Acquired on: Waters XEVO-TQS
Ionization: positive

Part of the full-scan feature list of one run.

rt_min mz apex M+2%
10.09 144.829 1.3e7 -
10.11 276.745 1.7e7 -
10.11 429.265 1.5e7 -
10.11 406.919 1.3e7 -
10.11 676.014 1.2e7 -
10.11 166.923 1.2e7 -
10.13 181.267 1.5e7 -
10.13 441.622 1.4e7 -
10.13 166.987 1.4e7 -
10.14 276.809 1.9e7 -
10.14 268.420 1.8e7 -
10.14 69.194 1.5e7 -
10.14 407.367 1.4e7 -
10.14 181.075 1.3e7 -
10.14 145.085 1.2e7 -
10.16 406.983 1.5e7 -
10.16 152.962 1.4e7 -
10.16 532.090 1.3e7 -
10.16 162.696 1.2e7 -
10.16 429.009 1.2e7 -
10.18 166.859 1.4e7 -
10.18 177.041 1.3e7 -
10.18 283.916 1.3e7 -
10.18 284.877 1.3e7 -
10.18 182.100 1.3e7 -
10.18 285.197 1.2e7 -
10.18 323.873 1.2e7 -
10.19 132.597 1.3e7 -
10.19 138.809 1.2e7 -
10.19 429.073 1.2e7 -
10.21 109.158 1.8e7 -
10.21 407.047 1.5e7 -
10.21 181.011 1.3e7 -
10.23 153.218 1.6e7 -
10.23 153.090 1.5e7 -
10.23 527.929 1.3e7 -
10.24 68.874 1.6e7 -
10.24 133.365 1.5e7 -
10.24 97.118 1.5e7 -
10.24 153.282 1.5e7 -
10.24 429.201 1.5e7 -
10.24 498.029 1.4e7 -
10.24 214.887 1.4e7 -
10.24 214.759 1.3e7 -
10.26 81.171 2.1e7 -
10.26 94.684 2.0e7 -
10.26 215.079 1.7e7 -
10.26 215.015 1.6e7 -
10.26 66.889 1.4e7 -
10.26 175.120 1.4e7 -
10.26 146.942 1.4e7 -
10.26 68.682 1.4e7 -
10.26 70.667 1.3e7 -
10.26 181.139 1.3e7 -
10.26 57.218 1.2e7 -
10.28 94.620 1.9e7 -
10.28 324.257 1.5e7 -
10.28 180.947 1.4e7 -
10.28 145.149 1.4e7 -
10.28 175.184 1.3e7 -
10.28 144.893 1.2e7 -
10.28 145.021 1.2e7 -
10.29 772.302 1.9e7 -
10.29 772.366 1.8e7 -
10.29 771.917 1.7e7 -
10.29 773.198 1.7e7 -
10.29 772.878 1.7e7 -
10.29 82.964 1.6e7 -
10.29 174.991 1.6e7 -
10.29 772.814 1.5e7 -
10.29 174.927 1.5e7 -
10.29 175.248 1.5e7 -
10.29 82.644 1.4e7 -
10.29 67.081 1.4e7 -
10.29 771.789 1.4e7 -
10.29 497.965 1.3e7 -
10.29 267.780 1.3e7 -
10.31 300.757 2.3e7 -
10.31 771.981 2.1e7 -
10.31 109.030 2.1e7 -
10.31 300.693 2.0e7 -
10.31 81.107 2.0e7 -
10.31 772.238 2.0e7 -
10.31 108.966 1.8e7 -
10.31 772.110 1.8e7 -
10.31 80.722 1.8e7 -
10.31 109.350 1.7e7 -
10.31 773.070 1.6e7 -
10.31 771.853 1.6e7 -
10.31 175.055 1.6e7 -
10.31 300.629 1.5e7 -
10.31 301.526 1.5e7 -
10.31 773.006 1.5e7 -
10.31 66.953 1.4e7 -
10.31 84.885 1.4e7 -
10.31 152.834 1.4e7 -
10.31 773.390 1.4e7 -
10.31 83.220 1.3e7 -
10.31 774.094 1.3e7 -
10.33 772.173 1.9e7 -
